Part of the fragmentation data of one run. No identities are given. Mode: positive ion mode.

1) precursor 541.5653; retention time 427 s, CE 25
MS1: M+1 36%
(541.565 62) | (312.325 100) | (284.294 66) | (256.262 99)

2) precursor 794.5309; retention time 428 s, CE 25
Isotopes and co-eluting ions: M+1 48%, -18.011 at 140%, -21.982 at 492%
(794.521 73) | (735.456 100) | (622.489 12) | (611.575 4) | (611.463 78) | (600.502 14)
(593.453 9) | (441.239 6) | (377.264 26) | (355.284 11) | (301.236 3) | (257.186 10)
(196.006 7) | (195.002 94) | (184.073 40) | (146.981 16) | (109.101 3) | (95.086 5)
(86.097 22)

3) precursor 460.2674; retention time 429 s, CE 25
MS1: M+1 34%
(425.325 4) | (415.210 8) | (313.271 4) | (281.137 6) | (147.065 4) | (135.080 25)
(119.085 100)

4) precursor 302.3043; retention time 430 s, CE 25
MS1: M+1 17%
(302.304 100) | (284.294 2)

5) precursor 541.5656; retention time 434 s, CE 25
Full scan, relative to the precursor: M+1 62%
(541.566 69) | (340.357 32) | (312.325 100) | (301.221 8) | (284.294 49) | (256.263 91)
(228.231 31)

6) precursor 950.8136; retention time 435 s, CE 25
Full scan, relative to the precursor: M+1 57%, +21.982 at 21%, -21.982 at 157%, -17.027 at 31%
(882.493 86) | (813.821 38) | (772.695 40) | (693.482 93) | (651.530 68) | (605.545 85)
(604.534 42) | (603.529 76) | (301.215 100) | (184.072 56) | (146.981 42) | (144.901 41)
(95.086 47) | (81.070 42)

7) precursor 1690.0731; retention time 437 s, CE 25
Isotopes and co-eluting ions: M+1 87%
(854.568 19) | (184.073 100) | (86.097 5)

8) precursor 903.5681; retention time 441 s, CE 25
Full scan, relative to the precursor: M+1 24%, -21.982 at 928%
(903.565 21) | (844.495 30) | (720.503 100) | (719.501 10) | (698.522 8) | (606.556 3)
(604.537 18) | (603.533 10) | (602.522 4) | (146.981 30) | (95.086 3) | (86.097 17)
(81.070 3) | (80.053 3)

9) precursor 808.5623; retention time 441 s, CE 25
(808.571 7) | (623.502 58) | (313.272 4) | (187.081 6) | (186.077 30) | (185.076 31)
(184.073 100) | (95.086 5) | (93.070 3) | (91.055 3) | (86.097 6) | (81.070 4)

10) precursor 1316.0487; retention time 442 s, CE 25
(805.555 13) | (804.550 10) | (185.076 7) | (184.073 100) | (86.097 4)

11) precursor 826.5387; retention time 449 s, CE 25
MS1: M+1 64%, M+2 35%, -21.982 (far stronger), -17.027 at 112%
(826.534 28) | (767.461 44) | (643.469 100) | (621.487 10) | (566.548 4) | (549.484 10)
(439.220 3) | (184.073 61) | (146.981 31) | (86.097 17)

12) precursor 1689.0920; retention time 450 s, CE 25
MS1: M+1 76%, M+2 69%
(830.567 19) | (184.073 100) | (86.097 5)

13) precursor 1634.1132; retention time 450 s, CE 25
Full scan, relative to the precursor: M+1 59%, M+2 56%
(830.567 10) | (804.552 10) | (184.073 100) | (86.097 5)

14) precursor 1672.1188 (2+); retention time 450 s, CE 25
(1672.097 16) | (1661.134 4) | (1257.826 5) | (1257.326 12) | (1256.823 7) | (1117.216 3)
(1116.719 4) | (854.550 7) | (853.551 21) | (852.547 33) | (845.589 3) | (844.582 4)
(831.571 13) | (830.567 20) | (794.478 10) | (793.476 17) | (672.506 3) | (671.496 6)
(670.488 14) | (669.484 23) | (647.502 5) | (551.331 10) | (550.328 34) | (503.332 4)
(502.328 16) | (198.088 22) | (185.076 5) | (184.073 100) | (146.981 5) | (86.097 22)

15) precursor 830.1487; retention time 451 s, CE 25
(184.073 100) | (86.097 4)

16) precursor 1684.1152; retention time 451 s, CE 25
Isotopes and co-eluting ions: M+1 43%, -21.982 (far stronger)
(1684.131 6) | (854.557 53) | (853.553 82) | (852.549 51) | (830.568 9) | (795.483 25)
(794.480 55) | (793.476 39) | (671.491 43) | (670.488 100) | (669.485 81) | (648.506 9)
(647.504 6) | (198.089 10) | (184.073 82) | (146.981 32) | (86.097 36)

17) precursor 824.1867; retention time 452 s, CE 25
(573.483 3) | (551.499 10) | (550.486 5) | (341.302 4) | (340.291 5) | (339.290 6)
(301.225 8) | (184.073 100) | (95.086 5) | (86.097 5) | (81.070 3)

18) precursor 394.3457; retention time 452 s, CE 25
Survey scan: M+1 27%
(394.346 100) | (98.583 1)

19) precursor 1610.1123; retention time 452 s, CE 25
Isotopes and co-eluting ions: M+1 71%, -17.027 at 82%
(830.568 12) | (780.552 11) | (184.073 100) | (86.097 4)

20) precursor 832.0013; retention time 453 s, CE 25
(185.076 12) | (184.073 100) | (86.097 5)

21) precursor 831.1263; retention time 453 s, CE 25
(185.076 8) | (184.073 100) | (125.000 3) | (86.097 6)

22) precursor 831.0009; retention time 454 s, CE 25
(184.073 100) | (86.097 5)

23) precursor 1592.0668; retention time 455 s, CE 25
(830.567 20) | (184.073 100) | (86.097 4)

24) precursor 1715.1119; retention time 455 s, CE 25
(831.571 12) | (830.568 11) | (185.076 6) | (184.073 100) | (86.097 4)

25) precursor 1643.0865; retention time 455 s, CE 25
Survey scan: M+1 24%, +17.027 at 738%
(831.571 11) | (830.568 11) | (185.076 6) | (184.073 100) | (86.097 4)

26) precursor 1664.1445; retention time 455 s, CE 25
(852.549 6) | (833.577 7) | (832.575 9) | (831.571 7) | (830.566 4) | (793.478 4)
(669.485 7) | (186.077 8) | (185.076 18) | (184.073 100) | (86.097 6)

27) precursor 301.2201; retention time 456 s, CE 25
(297.756 90) | (234.737 91) | (109.102 100)

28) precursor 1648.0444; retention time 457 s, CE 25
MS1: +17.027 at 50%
(852.548 4) | (830.564 3) | (793.473 4) | (672.506 13) | (671.503 15) | (669.487 7)
(622.490 80) | (621.487 100) | (551.331 4) | (550.328 8) | (526.329 3) | (502.329 5)
(385.273 6) | (311.258 3) | (198.088 7) | (184.073 28) | (131.086 3) | (119.086 3)
(95.086 5) | (93.070 6) | (91.054 5) | (86.097 10) | (81.070 5)

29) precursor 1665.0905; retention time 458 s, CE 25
(831.572 9) | (830.568 8) | (185.076 7) | (184.073 100) | (86.097 5)

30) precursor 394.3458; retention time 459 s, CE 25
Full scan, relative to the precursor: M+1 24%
(394.346 100) | (323.259 1)

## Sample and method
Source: Mus musculus
MS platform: Thermo Q Exactive Plus Orbitrap
Study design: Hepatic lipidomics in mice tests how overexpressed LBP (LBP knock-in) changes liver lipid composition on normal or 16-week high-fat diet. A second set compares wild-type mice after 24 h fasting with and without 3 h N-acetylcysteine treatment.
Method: positive mode, reversed phase C18
Time: 3 h NAC
Treatment: 24 h fasting then N-acetylcysteine
Genotype: wild type
Material: liver
Title: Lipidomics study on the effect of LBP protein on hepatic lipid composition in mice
